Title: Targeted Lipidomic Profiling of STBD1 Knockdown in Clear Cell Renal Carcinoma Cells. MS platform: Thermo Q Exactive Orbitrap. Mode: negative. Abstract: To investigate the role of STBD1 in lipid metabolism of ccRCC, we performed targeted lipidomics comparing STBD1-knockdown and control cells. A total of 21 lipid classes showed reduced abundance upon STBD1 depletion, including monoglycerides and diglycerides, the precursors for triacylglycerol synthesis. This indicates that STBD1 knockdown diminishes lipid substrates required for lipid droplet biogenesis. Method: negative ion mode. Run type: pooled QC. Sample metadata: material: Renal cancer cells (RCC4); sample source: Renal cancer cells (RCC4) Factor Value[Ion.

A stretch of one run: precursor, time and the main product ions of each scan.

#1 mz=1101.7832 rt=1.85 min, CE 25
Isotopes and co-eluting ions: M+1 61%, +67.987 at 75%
513.3693 , 100
288.2927 , 37
863.7032 , 8
1067.0610 , 7
177.1922 , 6
844.9818 , 6

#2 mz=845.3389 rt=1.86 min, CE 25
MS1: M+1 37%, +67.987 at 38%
112.9843 , 100
248.9613 , 31
180.9731 , 15
142.1765 , 14
366.3289 , 14
432.7040 , 12
162.8971 , 11
248.9119 , 11

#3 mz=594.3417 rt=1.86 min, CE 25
97.4785 , 100
281.2459 , 97
242.6680 , 78
186.5448 , 65
237.8534 , 64
195.2692 , 63
108.7926 , 63
275.6111 , 63
93.6584 , 58
122.5350 , 58

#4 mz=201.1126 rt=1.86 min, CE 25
201.1131 , 100
99.9245 , 94
139.1122 , 30
183.1015 , 17
157.0864 , 11
75.0069 , 10
139.0748 , 9
99.0076 , 8

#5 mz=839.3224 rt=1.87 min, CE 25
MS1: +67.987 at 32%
174.9547 , 100
242.9429 , 38
213.7974 , 20
434.6797 , 20
298.3656 , 19
603.0956 , 18
520.0899 , 18
680.2375 , 18
215.2093 , 18
407.4625 , 16
471.9149 , 16
362.2284 , 16
405.3621 , 15

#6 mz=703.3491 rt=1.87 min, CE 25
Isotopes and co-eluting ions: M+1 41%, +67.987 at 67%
174.9554 , 100
282.8177 , 11
146.9603 , 10
287.0788 , 9

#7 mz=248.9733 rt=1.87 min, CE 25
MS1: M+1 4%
248.9732 , 100
249.0268 , 1
248.9197 , 1
249.0159 , 1
248.9305 , 1

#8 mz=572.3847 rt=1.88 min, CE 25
512.3629 , 100
287.2864 , 98
224.0697 , 10
335.7520 , 4
155.0915 , 4

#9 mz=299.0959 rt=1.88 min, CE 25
299.0959 , 100
116.9272 , 53
99.9243 , 14
287.0956 , 10
100.9321 , 10
209.0349 , 7
207.1223 , 7

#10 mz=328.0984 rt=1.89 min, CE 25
302.1181 , 100
116.9269 , 47
115.9195 , 43
99.9242 , 23
284.1092 , 21
259.9655 , 19
78.1105 , 17

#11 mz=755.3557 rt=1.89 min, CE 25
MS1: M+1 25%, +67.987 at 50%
158.9750 , 100
115.9194 , 23
680.3051 , 16
170.7948 , 15
646.6710 , 14
646.9599 , 14
384.9659 , 12

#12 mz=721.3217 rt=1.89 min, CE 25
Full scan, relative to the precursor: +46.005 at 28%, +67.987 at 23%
146.9224 , 100
90.9318 , 65
247.0150 , 39
192.9276 , 39
296.8374 , 35
243.9699 , 33
252.2901 , 33

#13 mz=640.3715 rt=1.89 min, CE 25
112.9843 , 100
575.8744 , 67
458.2198 , 20
131.1424 , 18
111.0639 , 18

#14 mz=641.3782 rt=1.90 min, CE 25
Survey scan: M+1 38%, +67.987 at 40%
112.9844 , 100

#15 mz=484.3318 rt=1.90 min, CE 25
287.2866 , 100
484.3313 , 36
196.0376 , 5

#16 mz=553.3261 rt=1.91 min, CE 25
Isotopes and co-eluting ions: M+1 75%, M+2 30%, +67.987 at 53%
288.2924 , 100
485.3374 , 81
98.9371 , 8
519.8893 , 8
107.0182 , 7
312.7808 , 7
152.1708 , 7
231.1841 , 7
263.7937 , 6

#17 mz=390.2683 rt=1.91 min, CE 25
390.2683 , 100
97.4779 , 31
250.3407 , 8
270.8596 , 8
360.5159 , 7
83.0971 , 6

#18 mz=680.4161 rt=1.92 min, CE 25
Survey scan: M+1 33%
171.1020 , 100
620.3914 , 46
241.2180 , 22
483.0384 , 17
206.7824 , 14

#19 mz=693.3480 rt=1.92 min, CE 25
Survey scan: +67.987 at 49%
164.9567 , 100
96.9677 , 85
164.9266 , 44
155.1129 , 30
515.5637 , 30
398.2747 , 30
96.9190 , 29
129.8536 , 28

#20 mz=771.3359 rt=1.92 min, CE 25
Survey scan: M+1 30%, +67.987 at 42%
174.9555 , 100
575.8091 , 54
242.9442 , 16
698.1375 , 15
245.0576 , 13
495.3199 , 13
198.8879 , 13

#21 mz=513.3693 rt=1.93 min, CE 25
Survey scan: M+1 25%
288.2928 , 100
513.3692 , 32
224.0691 , 10

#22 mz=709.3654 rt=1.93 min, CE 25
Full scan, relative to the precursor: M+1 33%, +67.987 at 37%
112.9843 , 100
180.9731 , 5
511.8199 , 5
180.1412 , 5
321.6640 , 5
353.1687 , 5
132.1625 , 4
243.7610 , 4
98.1066 , 4
238.0888 , 4
388.0219 , 4

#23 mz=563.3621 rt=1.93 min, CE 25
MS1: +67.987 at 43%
288.2917 , 100
513.3682 , 92
155.1417 , 23
518.9211 , 20
224.7539 , 19

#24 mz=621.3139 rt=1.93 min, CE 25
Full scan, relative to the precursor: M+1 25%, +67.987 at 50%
485.3373 , 100
288.2929 , 47
125.0579 , 12
170.0016 , 10
427.7435 , 10
145.8119 , 10
75.9631 , 9
200.1178 , 9

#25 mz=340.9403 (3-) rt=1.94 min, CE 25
222.8401 , 100
158.9747 , 69
115.9192 , 35
100.9320 , 21
297.2435 , 15
764.6060 , 10
941.2400 , 10
374.1804 , 10
97.4753 , 9
124.2769 , 8
108.0573 , 8
75.1260 , 8
271.9467 , 8
97.4804 , 8
76.1879 , 7
90.4077 , 7

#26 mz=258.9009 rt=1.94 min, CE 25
200.8585 , 100
99.9245 , 17

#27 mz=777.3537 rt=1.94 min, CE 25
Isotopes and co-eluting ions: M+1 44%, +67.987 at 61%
112.9846 , 100
467.9460 , 15
745.9956 , 15
731.9691 , 12
227.9433 , 12
125.9385 , 11
693.7255 , 11
494.5448 , 11
249.7251 , 10

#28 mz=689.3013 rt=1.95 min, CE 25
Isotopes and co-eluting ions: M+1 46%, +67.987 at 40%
485.3391 , 100
575.8119 , 64
288.2929 , 52
575.8932 , 23
95.1273 , 22
272.2860 , 21
117.9427 , 20
519.2787 , 20
217.1246 , 17

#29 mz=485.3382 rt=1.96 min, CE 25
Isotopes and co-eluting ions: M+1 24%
288.2928 , 100
485.3381 , 35
196.0377 , 10

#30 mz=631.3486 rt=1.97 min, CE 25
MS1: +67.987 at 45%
102.9551 , 100
231.8259 , 34
403.7648 , 34
176.0201 , 33
96.1049 , 32
97.9282 , 29
85.8748 , 29
88.0505 , 28

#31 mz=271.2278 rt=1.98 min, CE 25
271.2270 , 100
97.4807 , 31

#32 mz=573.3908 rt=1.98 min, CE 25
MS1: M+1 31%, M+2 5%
288.2927 , 100
513.3692 , 91
224.0688 , 10

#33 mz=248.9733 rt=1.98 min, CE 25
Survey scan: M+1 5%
248.9732 , 100
112.9843 , 1

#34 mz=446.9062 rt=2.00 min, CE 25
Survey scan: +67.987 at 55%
174.9551 , 100
225.0063 , 60
326.3661 , 44
382.3794 , 43

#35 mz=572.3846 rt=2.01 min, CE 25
287.2864 , 100
512.3658 , 83
195.0941 , 32
207.1920 , 31

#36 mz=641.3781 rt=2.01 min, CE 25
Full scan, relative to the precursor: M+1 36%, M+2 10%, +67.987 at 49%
112.9843 , 100
174.7871 , 10
216.0549 , 10

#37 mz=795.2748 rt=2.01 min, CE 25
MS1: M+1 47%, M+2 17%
115.9195 , 100
158.9746 , 65
100.9324 , 30

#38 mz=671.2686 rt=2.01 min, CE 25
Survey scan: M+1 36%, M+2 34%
671.2701 , 100
628.3604 , 12
532.3363 , 12
173.7943 , 10
614.9468 , 10
147.9072 , 9

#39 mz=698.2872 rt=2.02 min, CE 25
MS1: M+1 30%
364.2064 , 100
228.7567 , 94
675.4821 , 94
124.1339 , 88
162.1528 , 84

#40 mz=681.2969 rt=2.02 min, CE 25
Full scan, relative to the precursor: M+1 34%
681.2968 , 100
653.3038 , 23
579.6917 , 12
125.9332 , 12
107.9773 , 11
373.1808 , 11
162.1362 , 10

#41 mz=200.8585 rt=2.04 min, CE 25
200.8589 , 100
99.9245 , 19
139.1122 , 4
183.1024 , 2
156.8943 , 2
75.0068 , 1
157.0870 , 1
197.0250 , 1
168.8484 , 1
127.1420 , 1

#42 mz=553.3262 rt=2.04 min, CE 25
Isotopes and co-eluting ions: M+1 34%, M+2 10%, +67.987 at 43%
288.2925 , 100
485.3373 , 77
196.0381 , 20
327.8806 , 16
279.0147 , 14

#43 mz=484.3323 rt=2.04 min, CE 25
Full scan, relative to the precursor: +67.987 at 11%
287.2871 , 100
484.3296 , 38
196.0378 , 19
334.3483 , 13
127.8448 , 11
80.8871 , 11

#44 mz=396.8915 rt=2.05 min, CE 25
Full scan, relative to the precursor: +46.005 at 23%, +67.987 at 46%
146.9225 , 100
192.9286 , 95
90.9318 , 72
98.9878 , 48
324.0683 , 47
217.2485 , 46
374.8893 , 46
257.7156 , 41

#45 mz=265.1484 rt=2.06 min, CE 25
265.1482 , 100
262.7598 , 11
221.1492 , 10

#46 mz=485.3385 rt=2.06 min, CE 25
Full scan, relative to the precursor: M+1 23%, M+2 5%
288.2927 , 100
485.3385 , 34
196.0371 , 12

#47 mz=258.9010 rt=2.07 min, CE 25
200.8585 , 100
99.9243 , 17
215.8170 , 4

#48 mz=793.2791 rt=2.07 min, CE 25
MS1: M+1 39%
113.9249 , 100
156.9807 , 87
699.0073 , 84
610.3118 , 79
582.7961 , 78
719.3876 , 74
78.0976 , 70

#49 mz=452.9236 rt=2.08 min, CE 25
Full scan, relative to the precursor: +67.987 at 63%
112.9842 , 100
441.9030 , 31
438.7229 , 28
176.1132 , 27
272.1084 , 27
213.1621 , 26

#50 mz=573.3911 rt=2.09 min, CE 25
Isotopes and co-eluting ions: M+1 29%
288.2927 , 100
513.3693 , 97
224.0693 , 12
288.3233 , 7
131.0728 , 5
341.0645 , 4

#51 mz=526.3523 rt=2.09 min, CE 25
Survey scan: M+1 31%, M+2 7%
466.3302 , 100
97.4796 , 6
466.2644 , 5
